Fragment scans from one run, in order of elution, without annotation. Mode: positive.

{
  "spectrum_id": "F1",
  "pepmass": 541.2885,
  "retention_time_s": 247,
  "peak_list": {"120.077": 100, "223.154": 51, "251.151": 44, "169.095": 43, "141.099": 34, "298.138": 27, "286.177": 25, "86.092": 25, "110.067": 22, "70.060": 19}
}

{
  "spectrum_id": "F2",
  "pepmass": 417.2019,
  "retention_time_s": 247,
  "peak_list": {"110.068": 100, "278.126": 61, "389.155": 49, "120.077": 47, "252.147": 36, "70.060": 33, "263.139": 32, "407.168": 32, "155.091": 19, "390.161": 19}
}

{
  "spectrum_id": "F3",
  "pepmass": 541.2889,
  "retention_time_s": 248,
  "peak_list": {"120.078": 100, "251.150": 37, "86.092": 35, "223.156": 31, "110.067": 29, "70.060": 28, "141.100": 27, "169.094": 27, "233.165": 25, "298.142": 18}
}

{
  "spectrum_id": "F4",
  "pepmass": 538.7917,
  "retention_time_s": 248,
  "peak_list": {"120.078": 100, "86.092": 37, "223.153": 34, "233.162": 26, "110.067": 21, "169.094": 20, "298.141": 20, "244.091": 18, "251.152": 17, "70.060": 15}
}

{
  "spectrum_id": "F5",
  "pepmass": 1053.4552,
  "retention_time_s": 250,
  "peak_list": {"300.157": 100, "833.362": 89, "704.325": 48, "576.267": 42, "1053.456": 40, "258.110": 39, "478.196": 37, "405.180": 33, "419.230": 33, "392.144": 29}
}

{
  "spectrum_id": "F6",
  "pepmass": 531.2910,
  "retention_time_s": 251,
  "peak_list": {"215.138": 100, "120.077": 44, "86.092": 23, "70.059": 23, "459.231": 17, "442.203": 15, "314.146": 14, "331.170": 12, "216.140": 11, "84.039": 10}
}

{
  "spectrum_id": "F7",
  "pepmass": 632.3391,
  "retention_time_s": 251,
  "peak_list": {"272.176": 100, "159.090": 49, "255.148": 30, "273.176": 22, "187.086": 20, "200.142": 19, "315.166": 16, "219.134": 16, "86.091": 15, "300.171": 12}
}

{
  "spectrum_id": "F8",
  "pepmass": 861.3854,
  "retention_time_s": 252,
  "peak_list": {"861.385": 100, "159.090": 28, "136.073": 21, "120.077": 20, "86.092": 15, "70.060": 10, "130.063": 9, "112.084": 7, "854.385": 6, "141.100": 6}
}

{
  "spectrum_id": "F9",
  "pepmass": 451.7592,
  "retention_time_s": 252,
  "peak_list": {"173.126": 100, "254.161": 41, "86.091": 27, "237.135": 19, "185.100": 18, "373.236": 15, "401.229": 13, "120.077": 12, "70.060": 12, "384.201": 9}
}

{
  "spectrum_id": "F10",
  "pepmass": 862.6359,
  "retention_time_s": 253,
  "peak_list": {"861.134": 100, "860.884": 52, "159.090": 29, "136.073": 25, "120.078": 18, "86.092": 12, "130.061": 10, "70.060": 9, "112.084": 8, "862.634": 6}
}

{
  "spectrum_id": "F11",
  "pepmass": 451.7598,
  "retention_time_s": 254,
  "peak_list": {"173.127": 100, "254.163": 47, "86.092": 40, "237.133": 26, "185.102": 23, "373.236": 15, "70.060": 14, "401.232": 14, "113.068": 13, "302.170": 12}
}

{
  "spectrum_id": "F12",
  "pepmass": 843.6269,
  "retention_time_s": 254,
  "peak_list": {"843.624": 100, "120.078": 32, "159.088": 28, "136.073": 26, "86.092": 24, "130.063": 15, "70.060": 12, "112.082": 10, "229.154": 7, "141.100": 7}
}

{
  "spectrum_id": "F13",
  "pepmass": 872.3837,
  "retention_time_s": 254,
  "peak_list": {"872.381": 100, "159.090": 56, "120.078": 53, "136.073": 49, "130.063": 31, "86.091": 27, "843.878": 19, "70.059": 19, "141.101": 17, "112.083": 16}
}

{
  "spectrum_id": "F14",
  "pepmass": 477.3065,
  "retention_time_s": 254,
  "peak_list": {"86.092": 100, "199.180": 82, "284.126": 78, "227.175": 43, "397.213": 36, "155.079": 27, "70.060": 27, "468.247": 24, "256.128": 23, "218.151": 22}
}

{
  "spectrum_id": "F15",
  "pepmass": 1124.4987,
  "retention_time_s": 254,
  "peak_list": {"1124.494": 100, "1118.492": 39, "1118.816": 31, "1119.164": 28, "1118.155": 23, "1110.146": 20, "159.090": 19, "1119.824": 14, "1112.836": 13, "1110.490": 12}
}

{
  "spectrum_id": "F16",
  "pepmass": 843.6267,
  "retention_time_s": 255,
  "peak_list": {"843.626": 100, "159.090": 28, "120.078": 26, "136.073": 21, "86.092": 20, "70.060": 12, "130.063": 11, "112.084": 11, "141.100": 7, "832.625": 6}
}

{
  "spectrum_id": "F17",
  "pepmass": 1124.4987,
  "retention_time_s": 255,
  "peak_list": {"1124.498": 100, "1119.157": 29, "1118.487": 23, "1118.828": 21, "1110.814": 19, "1118.157": 19, "1112.829": 18, "1109.826": 17, "1109.491": 13, "1119.484": 11}
}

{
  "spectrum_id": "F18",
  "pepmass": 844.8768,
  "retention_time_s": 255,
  "peak_list": {"843.376": 100, "843.125": 57, "159.090": 24, "120.077": 19, "136.073": 16, "86.092": 15, "130.062": 9, "70.060": 9, "844.874": 7, "141.099": 6}
}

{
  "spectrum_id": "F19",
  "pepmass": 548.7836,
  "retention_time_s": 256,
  "peak_list": {"136.073": 100, "235.143": 30, "256.144": 25, "159.090": 24, "70.061": 20, "417.716": 19, "404.230": 18, "284.138": 18, "110.067": 17, "101.066": 11}
}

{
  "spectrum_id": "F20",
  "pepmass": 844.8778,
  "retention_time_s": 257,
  "peak_list": {"843.377": 100, "843.126": 62, "159.090": 43, "120.077": 37, "136.073": 32, "86.092": 23, "70.060": 12, "229.155": 12, "130.061": 11, "141.100": 10}
}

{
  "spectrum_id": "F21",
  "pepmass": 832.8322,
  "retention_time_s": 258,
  "peak_list": {"229.155": 100, "70.060": 14, "455.177": 13, "245.079": 11, "86.091": 8, "230.158": 8, "541.223": 8, "340.154": 7, "312.154": 6, "442.153": 6}
}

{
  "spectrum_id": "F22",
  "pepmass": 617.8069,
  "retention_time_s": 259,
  "peak_list": {"245.076": 100, "86.092": 45, "540.007": 45, "129.100": 30, "102.051": 27, "120.075": 26, "197.127": 22, "251.107": 21, "84.040": 19, "230.079": 19}
}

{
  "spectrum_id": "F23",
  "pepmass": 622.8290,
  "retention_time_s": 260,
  "peak_list": {"540.004": 100, "477.984": 47, "240.098": 42, "245.076": 37, "86.091": 32, "558.018": 28, "102.051": 27, "393.969": 23, "201.123": 22, "571.266": 21}
}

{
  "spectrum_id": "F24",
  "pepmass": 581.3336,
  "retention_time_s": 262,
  "peak_list": {"129.100": 100, "86.092": 58, "84.076": 47, "226.120": 47, "386.180": 42, "186.122": 38, "212.101": 35, "515.223": 27, "325.186": 23, "233.149": 19}
}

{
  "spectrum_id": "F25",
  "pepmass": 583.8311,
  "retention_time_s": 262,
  "peak_list": {"129.100": 100, "226.118": 47, "186.124": 44, "84.077": 41, "86.092": 39, "233.151": 35, "386.183": 34, "212.104": 28, "515.221": 25, "299.211": 23}
}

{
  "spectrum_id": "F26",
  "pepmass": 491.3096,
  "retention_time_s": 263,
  "peak_list": {"86.092": 100, "468.369": 59, "225.170": 51, "253.166": 35, "383.278": 34, "366.252": 33, "355.281": 29, "284.128": 29, "102.052": 28, "70.060": 27}
}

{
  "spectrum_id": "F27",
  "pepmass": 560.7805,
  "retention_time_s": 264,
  "peak_list": {"223.107": 100, "251.102": 41, "287.135": 35, "380.151": 34, "398.168": 26, "136.074": 23, "270.108": 19, "213.086": 19, "86.092": 19, "224.112": 17}
}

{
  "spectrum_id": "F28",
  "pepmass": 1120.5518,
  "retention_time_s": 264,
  "peak_list": {"628.332": 100, "398.168": 35, "497.238": 32, "380.146": 31, "629.335": 27, "890.387": 14, "1120.549": 13, "251.102": 12, "741.415": 11, "223.107": 10}
}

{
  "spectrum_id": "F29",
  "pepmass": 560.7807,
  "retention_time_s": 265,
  "peak_list": {"223.108": 100, "251.102": 40, "287.135": 30, "380.147": 28, "398.168": 26, "86.092": 23, "136.073": 22, "270.110": 18, "213.086": 17, "224.110": 15}
}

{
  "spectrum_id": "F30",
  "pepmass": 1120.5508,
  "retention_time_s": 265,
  "peak_list": {"628.330": 100, "380.148": 38, "497.236": 37, "398.169": 31, "629.334": 31, "251.102": 16, "890.389": 15, "741.414": 15, "223.107": 13, "1120.552": 13}
}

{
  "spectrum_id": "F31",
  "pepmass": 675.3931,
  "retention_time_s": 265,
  "peak_list": {"318.130": 100, "300.119": 99, "171.075": 50, "431.215": 37, "189.086": 26, "301.122": 21, "319.133": 18, "86.092": 17, "102.050": 14, "243.133": 13}
}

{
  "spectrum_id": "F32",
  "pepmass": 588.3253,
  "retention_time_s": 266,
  "peak_list": {"120.077": 100, "233.165": 65, "86.091": 43, "231.096": 23, "573.336": 22, "261.160": 21, "199.178": 14, "244.089": 13, "460.250": 11, "203.101": 11}
}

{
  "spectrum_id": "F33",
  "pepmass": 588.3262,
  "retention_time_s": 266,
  "peak_list": {"120.077": 100, "231.098": 99, "86.092": 58, "233.164": 39, "203.102": 38, "344.182": 25, "244.095": 15, "199.179": 14, "245.189": 14, "573.332": 13}
}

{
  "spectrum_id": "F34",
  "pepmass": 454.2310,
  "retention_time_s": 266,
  "peak_list": {"86.092": 100, "230.078": 88, "120.078": 59, "343.161": 41, "202.080": 31, "113.068": 26, "132.099": 26, "115.084": 17, "231.078": 17, "70.060": 17}
}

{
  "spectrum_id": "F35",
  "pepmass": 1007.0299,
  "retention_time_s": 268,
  "peak_list": {"1007.029": 100, "585.302": 24, "263.137": 23, "323.172": 16, "586.305": 14, "664.863": 12, "268.143": 9, "878.428": 7, "84.042": 7, "305.164": 7}
}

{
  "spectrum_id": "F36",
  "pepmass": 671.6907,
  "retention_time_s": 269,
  "peak_list": {"263.139": 100, "70.060": 31, "573.792": 29, "665.366": 26, "323.174": 22, "664.865": 19, "574.298": 19, "295.180": 13, "226.118": 12, "496.754": 12}
}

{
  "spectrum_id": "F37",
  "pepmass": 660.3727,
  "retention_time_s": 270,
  "peak_list": {"215.139": 100, "299.173": 100, "101.067": 70, "171.112": 37, "143.114": 35, "86.091": 19, "362.207": 17, "84.041": 16, "248.141": 15, "300.176": 14}
}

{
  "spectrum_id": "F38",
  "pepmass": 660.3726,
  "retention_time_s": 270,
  "peak_list": {"215.138": 100, "299.172": 80, "101.067": 80, "143.116": 48, "171.112": 29, "86.092": 27, "185.091": 24, "415.257": 21, "120.077": 20, "70.061": 18}
}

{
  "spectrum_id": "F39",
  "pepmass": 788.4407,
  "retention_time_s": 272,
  "peak_list": {"302.135": 100, "173.090": 51, "415.219": 39, "243.134": 37, "303.139": 18, "215.140": 17, "145.095": 14, "528.302": 13, "387.226": 12, "86.092": 10}
}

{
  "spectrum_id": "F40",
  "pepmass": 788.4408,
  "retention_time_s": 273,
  "peak_list": {"302.133": 100, "415.219": 44, "243.133": 42, "173.090": 39, "387.227": 22, "303.139": 22, "528.311": 15, "86.091": 14, "284.128": 12, "227.171": 11}
}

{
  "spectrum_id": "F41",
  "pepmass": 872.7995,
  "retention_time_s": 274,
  "peak_list": {"279.135": 100, "458.242": 20, "331.175": 16, "326.677": 15, "464.218": 15, "70.060": 15, "280.136": 14, "430.244": 13, "662.874": 13, "212.102": 12}
}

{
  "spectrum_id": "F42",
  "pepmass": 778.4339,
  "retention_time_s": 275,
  "peak_list": {"242.149": 100, "243.135": 38, "136.071": 30, "355.237": 28, "484.275": 23, "295.167": 22, "265.119": 17, "342.203": 16, "213.157": 16, "86.093": 15}
}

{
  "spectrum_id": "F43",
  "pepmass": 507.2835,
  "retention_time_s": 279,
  "peak_list": {"201.122": 100, "86.091": 40, "229.117": 19, "120.077": 15, "202.125": 12, "166.086": 8, "279.172": 7, "235.109": 6, "70.062": 6, "183.111": 5}
}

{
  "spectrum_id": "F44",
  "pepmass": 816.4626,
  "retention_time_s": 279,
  "peak_list": {"272.177": 100, "159.089": 60, "315.167": 46, "300.171": 39, "297.160": 36, "816.463": 34, "86.094": 33, "428.255": 32, "400.258": 31, "501.246": 29}
}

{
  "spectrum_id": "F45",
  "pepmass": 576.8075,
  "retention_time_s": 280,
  "peak_list": {"120.078": 100, "219.148": 40, "230.076": 18, "564.317": 15, "159.091": 12, "72.076": 12, "247.145": 11, "86.092": 10, "121.079": 9, "343.163": 8}
}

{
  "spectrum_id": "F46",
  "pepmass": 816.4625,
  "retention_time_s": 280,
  "peak_list": {"272.177": 100, "297.156": 46, "315.166": 40, "300.171": 34, "428.252": 30, "501.247": 29, "159.089": 25, "400.260": 25, "483.235": 25, "86.091": 23}
}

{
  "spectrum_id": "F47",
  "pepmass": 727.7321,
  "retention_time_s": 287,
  "peak_list": {"187.143": 100, "86.091": 38, "120.076": 25, "230.078": 24, "293.114": 15, "136.072": 15, "215.137": 13, "349.153": 12, "188.145": 10, "377.150": 9}
}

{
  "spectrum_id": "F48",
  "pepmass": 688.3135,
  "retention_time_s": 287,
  "peak_list": {"159.090": 100, "240.097": 53, "301.156": 28, "104.049": 27, "290.138": 17, "318.183": 17, "160.092": 14, "557.220": 14, "129.063": 11, "318.131": 10}
}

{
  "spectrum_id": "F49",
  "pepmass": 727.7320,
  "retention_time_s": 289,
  "peak_list": {"187.143": 100, "86.092": 40, "120.077": 32, "136.073": 24, "377.146": 22, "230.078": 20, "215.139": 17, "349.155": 16, "70.061": 10, "101.066": 9}
}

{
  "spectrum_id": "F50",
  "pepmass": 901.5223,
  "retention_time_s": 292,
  "peak_list": {"415.219": 100, "528.302": 46, "302.135": 32, "268.166": 27, "215.139": 27, "86.092": 22, "500.304": 22, "641.390": 19, "243.132": 19, "529.305": 18}
}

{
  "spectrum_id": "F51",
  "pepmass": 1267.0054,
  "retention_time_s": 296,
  "peak_list": {"729.394": 100, "535.291": 57, "730.396": 43, "438.235": 40, "632.341": 30, "614.330": 22, "536.291": 21, "890.979": 13, "633.342": 11, "458.246": 11}
}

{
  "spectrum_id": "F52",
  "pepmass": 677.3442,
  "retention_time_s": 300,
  "peak_list": {"120.077": 100, "202.082": 56, "349.151": 41, "174.085": 39, "564.315": 37, "207.112": 32, "184.069": 27, "565.317": 23, "329.149": 22, "219.148": 22}
}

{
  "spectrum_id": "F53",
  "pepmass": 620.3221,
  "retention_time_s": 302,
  "peak_list": {"540.006": 100, "558.017": 43, "477.988": 26, "120.078": 19, "413.991": 18, "415.968": 17, "129.102": 16, "475.997": 16, "541.010": 15, "87.097": 13}
}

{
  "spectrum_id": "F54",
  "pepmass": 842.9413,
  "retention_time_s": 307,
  "peak_list": {"120.077": 100, "276.134": 88, "86.092": 33, "389.220": 28, "165.101": 27, "259.109": 20, "277.137": 17, "166.083": 16, "248.142": 14, "129.100": 12}
}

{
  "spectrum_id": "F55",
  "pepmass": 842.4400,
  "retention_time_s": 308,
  "peak_list": {"276.135": 100, "120.077": 74, "165.101": 39, "389.219": 24, "259.108": 16, "86.092": 12, "370.175": 12, "613.295": 11, "498.268": 11, "214.152": 10}
}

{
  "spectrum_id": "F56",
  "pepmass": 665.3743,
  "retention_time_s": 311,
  "peak_list": {"173.126": 100, "86.092": 40, "136.073": 34, "169.098": 31, "260.197": 30, "428.291": 25, "201.121": 23, "120.077": 16, "332.162": 14, "174.132": 14}
}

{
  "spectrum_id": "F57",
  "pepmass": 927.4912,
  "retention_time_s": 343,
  "peak_list": {"923.010": 100, "260.107": 30, "924.013": 24, "143.117": 16, "86.092": 13, "346.201": 9, "564.314": 9, "906.472": 8, "104.050": 8, "288.197": 8}
}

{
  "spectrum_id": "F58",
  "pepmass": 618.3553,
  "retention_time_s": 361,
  "peak_list": {"86.092": 100, "540.006": 93, "405.172": 49, "413.975": 42, "123.037": 40, "331.952": 38, "475.993": 37, "258.105": 33, "455.992": 33, "519.222": 33}
}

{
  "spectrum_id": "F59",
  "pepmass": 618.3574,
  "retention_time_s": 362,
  "peak_list": {"86.092": 100, "540.007": 56, "558.013": 51, "234.125": 37, "477.991": 34, "231.167": 33, "120.077": 31, "405.182": 30, "393.976": 30, "475.992": 24}
}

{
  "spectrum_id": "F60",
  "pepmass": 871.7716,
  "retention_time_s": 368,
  "peak_list": {"260.107": 100, "203.084": 73, "175.089": 69, "127.085": 49, "143.115": 47, "345.197": 42, "716.902": 36, "373.193": 33, "86.092": 33, "104.049": 25}
}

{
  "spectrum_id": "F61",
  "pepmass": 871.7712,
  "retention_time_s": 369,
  "peak_list": {"260.106": 100, "175.089": 48, "143.116": 42, "203.085": 41, "127.084": 40, "86.092": 34, "373.190": 25, "120.078": 24, "345.196": 22, "104.049": 21}
}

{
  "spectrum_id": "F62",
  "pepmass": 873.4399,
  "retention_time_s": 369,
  "peak_list": {"260.107": 100, "203.084": 61, "175.089": 45, "345.195": 37, "86.093": 33, "716.901": 26, "143.116": 23, "373.196": 22, "333.127": 20, "127.084": 18}
}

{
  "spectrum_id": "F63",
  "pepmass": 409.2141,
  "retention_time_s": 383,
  "peak_list": {"172.038": 100, "190.050": 43, "353.153": 20, "173.041": 18, "335.141": 15, "164.105": 13, "336.141": 8, "182.119": 5, "333.205": 5, "191.056": 4}
}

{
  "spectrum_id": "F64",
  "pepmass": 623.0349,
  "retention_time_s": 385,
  "peak_list": {"540.008": 100, "623.034": 64, "477.985": 40, "475.999": 39, "413.981": 29, "558.014": 28, "455.991": 27, "393.969": 26, "415.965": 16, "331.960": 16}
}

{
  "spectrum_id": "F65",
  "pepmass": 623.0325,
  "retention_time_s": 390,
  "peak_list": {"540.005": 100, "623.035": 78, "477.992": 56, "475.999": 29, "558.022": 29, "237.110": 23, "309.135": 21, "413.976": 20, "541.013": 16, "181.081": 14}
}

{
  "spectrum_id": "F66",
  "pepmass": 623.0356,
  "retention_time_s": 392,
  "peak_list": {"540.009": 100, "623.031": 98, "477.990": 54, "557.982": 32, "475.995": 28, "457.992": 27, "181.080": 24, "267.122": 24, "309.134": 24, "415.973": 23}
}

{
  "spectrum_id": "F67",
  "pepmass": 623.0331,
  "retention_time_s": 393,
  "peak_list": {"623.034": 100, "540.003": 87, "558.018": 50, "477.995": 48, "415.971": 33, "331.952": 33, "309.131": 31, "123.035": 29, "393.973": 21, "307.153": 21}
}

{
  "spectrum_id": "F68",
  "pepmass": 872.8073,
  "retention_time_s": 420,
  "peak_list": {"187.144": 100, "101.066": 65, "284.124": 59, "215.137": 41, "447.188": 37, "84.039": 33, "343.203": 27, "793.438": 24, "120.079": 19, "129.099": 17}
}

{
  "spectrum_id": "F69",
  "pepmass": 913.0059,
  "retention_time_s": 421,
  "peak_list": {"243.134": 100, "86.092": 61, "249.160": 51, "277.151": 46, "348.192": 32, "419.230": 30, "215.138": 23, "197.128": 19, "518.303": 19, "415.219": 18}
}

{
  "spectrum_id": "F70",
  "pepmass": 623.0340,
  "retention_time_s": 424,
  "peak_list": {"623.031": 100, "540.011": 96, "477.987": 76, "558.021": 54, "475.992": 49, "541.008": 42, "393.976": 36, "97.062": 35, "337.167": 31, "269.941": 29}
}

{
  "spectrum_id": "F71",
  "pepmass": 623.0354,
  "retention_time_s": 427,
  "peak_list": {"540.005": 100, "558.012": 33, "476.004": 30, "477.986": 26, "123.037": 20, "455.991": 19, "323.147": 18, "137.055": 15, "415.977": 15, "209.074": 14}
}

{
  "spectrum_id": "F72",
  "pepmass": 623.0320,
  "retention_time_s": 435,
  "peak_list": {"623.029": 100, "540.006": 99, "558.021": 47, "477.989": 41, "361.275": 39, "413.977": 33, "475.995": 32, "323.146": 31, "393.973": 30, "209.075": 29}
}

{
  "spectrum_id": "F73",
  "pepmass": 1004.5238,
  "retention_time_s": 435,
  "peak_list": {"187.143": 100, "136.073": 87, "101.067": 64, "284.127": 37, "215.138": 36, "343.198": 33, "283.128": 31, "447.185": 23, "120.077": 22, "560.271": 20}
}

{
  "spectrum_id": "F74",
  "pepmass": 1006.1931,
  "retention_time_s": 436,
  "peak_list": {"187.142": 100, "136.073": 74, "101.066": 58, "447.184": 44, "283.128": 38, "215.138": 36, "343.200": 34, "284.125": 30, "267.119": 16, "344.201": 16}
}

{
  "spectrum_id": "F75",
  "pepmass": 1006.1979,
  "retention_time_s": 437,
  "peak_list": {"187.143": 100, "136.073": 74, "101.067": 74, "283.128": 43, "343.197": 41, "215.139": 41, "447.188": 34, "284.127": 33, "267.114": 21, "789.416": 18}
}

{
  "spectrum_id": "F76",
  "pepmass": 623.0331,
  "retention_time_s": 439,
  "peak_list": {"540.005": 100, "623.029": 89, "477.991": 68, "123.040": 62, "558.014": 61, "475.987": 51, "307.151": 32, "181.086": 30, "171.030": 28, "325.169": 28}
}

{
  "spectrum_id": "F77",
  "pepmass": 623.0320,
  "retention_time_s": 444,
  "peak_list": {"540.005": 100, "623.033": 83, "558.018": 44, "477.986": 43, "455.993": 31, "195.103": 27, "307.147": 23, "475.989": 23, "415.978": 22, "541.013": 19}
}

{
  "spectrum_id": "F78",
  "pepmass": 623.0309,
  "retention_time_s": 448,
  "peak_list": {"623.024": 100, "540.005": 77, "477.993": 52, "558.011": 40, "455.989": 34, "137.055": 29, "331.957": 29, "393.972": 28, "475.998": 28, "290.932": 23}
}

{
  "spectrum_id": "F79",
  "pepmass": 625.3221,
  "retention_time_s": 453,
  "peak_list": {"622.030": 100, "540.010": 12, "623.026": 12, "413.980": 9, "558.013": 8, "477.985": 8, "455.987": 8, "475.994": 7, "295.151": 6, "209.075": 5}
}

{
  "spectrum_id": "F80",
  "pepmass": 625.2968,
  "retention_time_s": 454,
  "peak_list": {"622.029": 100, "623.035": 24, "540.011": 17, "477.991": 10, "413.984": 8, "181.085": 6, "95.044": 5, "191.066": 5, "121.059": 5, "193.083": 5}
}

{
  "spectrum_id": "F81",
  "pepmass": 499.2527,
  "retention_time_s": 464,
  "peak_list": {"184.072": 100, "104.103": 29, "124.998": 13, "313.275": 12, "86.092": 8, "496.341": 7, "105.108": 7, "123.039": 6, "185.076": 5, "181.080": 5}
}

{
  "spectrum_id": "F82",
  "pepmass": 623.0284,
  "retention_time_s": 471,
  "peak_list": {"540.008": 100, "623.031": 91, "558.012": 33, "181.080": 32, "477.983": 25, "455.987": 21, "309.129": 20, "165.052": 20, "393.961": 18, "289.948": 17}
}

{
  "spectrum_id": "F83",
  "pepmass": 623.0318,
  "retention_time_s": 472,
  "peak_list": {"540.006": 100, "623.030": 77, "477.990": 60, "558.017": 57, "413.981": 49, "475.993": 47, "209.077": 40, "123.037": 37, "541.008": 26, "137.057": 25}
}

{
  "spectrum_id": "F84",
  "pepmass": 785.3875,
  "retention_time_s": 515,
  "peak_list": {"184.072": 100, "605.551": 51, "603.536": 13, "123.040": 9, "606.554": 9, "237.109": 9, "95.083": 8, "341.304": 8, "339.288": 7, "97.098": 6}
}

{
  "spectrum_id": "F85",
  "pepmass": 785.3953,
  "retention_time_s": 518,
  "peak_list": {"184.072": 100, "605.553": 67, "603.532": 17, "339.290": 17, "123.039": 16, "265.254": 14, "606.554": 11, "341.309": 10, "247.239": 10, "237.108": 9}
}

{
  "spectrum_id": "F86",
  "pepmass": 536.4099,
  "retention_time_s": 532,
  "peak_list": {"104.103": 100, "184.071": 52, "124.998": 29, "536.409": 24, "86.092": 16, "123.038": 14, "105.108": 13, "185.077": 10, "193.084": 8, "166.061": 8}
}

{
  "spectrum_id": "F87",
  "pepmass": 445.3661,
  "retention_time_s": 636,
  "peak_list": {"445.364": 100, "123.039": 13, "443.351": 10, "109.093": 6, "237.143": 6, "197.071": 6, "359.281": 6, "169.084": 5}
}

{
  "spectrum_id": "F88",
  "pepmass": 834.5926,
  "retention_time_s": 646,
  "peak_list": {"236.238": 100, "264.268": 96, "184.072": 56, "492.480": 40, "493.484": 17, "254.247": 17, "282.279": 16, "237.243": 14, "265.274": 13, "474.470": 12}
}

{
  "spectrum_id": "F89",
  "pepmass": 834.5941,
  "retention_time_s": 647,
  "peak_list": {"236.237": 100, "264.268": 86, "184.071": 67, "492.478": 50, "254.246": 16, "237.240": 16, "493.483": 15, "282.278": 14, "265.274": 14, "252.268": 10}
}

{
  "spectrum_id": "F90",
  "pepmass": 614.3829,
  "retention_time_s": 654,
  "peak_list": {"264.269": 100, "138.052": 75, "265.272": 18, "123.037": 18, "252.268": 13, "168.064": 13, "204.088": 13, "126.052": 13, "520.508": 12, "209.077": 12}
}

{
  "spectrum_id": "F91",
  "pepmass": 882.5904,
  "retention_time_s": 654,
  "peak_list": {"184.071": 100, "882.590": 94, "123.041": 8, "627.534": 7, "349.204": 6, "185.074": 6, "267.122": 6, "283.020": 6, "223.090": 5, "138.058": 5}
}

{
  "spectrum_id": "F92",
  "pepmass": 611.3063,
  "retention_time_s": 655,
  "peak_list": {"264.269": 100, "138.052": 81, "265.274": 21, "282.278": 20, "126.051": 15, "168.065": 14, "123.037": 12, "204.086": 11, "186.076": 10, "237.110": 10}
}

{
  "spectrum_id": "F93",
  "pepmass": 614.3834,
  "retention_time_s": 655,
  "peak_list": {"264.269": 100, "138.052": 83, "265.272": 24, "282.280": 18, "168.064": 16, "252.270": 15, "126.053": 10, "520.508": 10, "139.056": 9, "144.064": 8}
}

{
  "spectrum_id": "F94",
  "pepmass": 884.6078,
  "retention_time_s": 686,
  "peak_list": {"884.608": 100, "184.072": 28, "283.018": 5, "123.037": 5, "627.540": 3, "181.077": 3, "253.106": 3, "209.077": 3, "325.166": 3, "467.234": 3}
}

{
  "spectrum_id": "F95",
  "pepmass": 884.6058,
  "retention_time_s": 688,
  "peak_list": {"884.605": 100, "184.072": 12, "627.536": 3, "123.037": 2, "137.056": 2, "722.544": 2, "283.020": 2, "181.081": 2, "723.554": 1, "365.109": 1}
}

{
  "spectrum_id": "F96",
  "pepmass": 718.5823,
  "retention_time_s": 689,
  "peak_list": {"184.072": 100, "538.519": 29, "300.289": 19, "282.282": 16, "264.267": 9, "539.525": 9, "123.039": 8, "137.054": 7, "197.077": 7, "385.186": 7}
}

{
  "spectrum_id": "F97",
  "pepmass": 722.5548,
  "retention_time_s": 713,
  "peak_list": {"722.556": 100, "184.072": 38, "123.038": 5, "185.077": 4, "181.082": 4, "164.007": 4, "193.083": 3, "137.055": 3, "681.482": 3, "86.092": 3}
}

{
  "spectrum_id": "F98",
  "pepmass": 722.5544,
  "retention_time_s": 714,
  "peak_list": {"722.554": 100, "184.072": 59, "123.038": 9, "223.095": 5, "137.055": 5, "339.291": 4, "95.081": 4, "185.075": 4, "197.075": 3, "367.171": 3}
}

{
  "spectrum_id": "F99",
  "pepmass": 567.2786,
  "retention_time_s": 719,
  "peak_list": {"282.279": 100, "310.313": 95, "283.283": 23, "299.306": 17, "137.054": 16, "181.082": 16, "327.335": 15, "281.293": 14, "123.037": 13, "195.097": 13}
}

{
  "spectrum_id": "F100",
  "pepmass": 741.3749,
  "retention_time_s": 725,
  "peak_list": {"184.072": 100, "605.555": 23, "123.037": 20, "137.055": 13, "255.118": 11, "309.168": 7, "251.127": 7, "197.072": 6, "207.097": 6, "193.079": 6}
}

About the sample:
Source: Homo sapiens
Mass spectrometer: maXis
Study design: Longitudinal sputum samples from six adults with cystic fibrosis were collected over about a year through stable periods, exacerbations and antibiotic treatment. The study examines how the microbiome and metabolome change over time and across disease states.
Run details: method: Bruker maXis Impact II, C18 reversed-phase LC-MS/MS; extract: ethyl acetate and methanol; material: sputum; clinical group: cystic fibrosis
Title: Longitudinal CF Sputum Samples
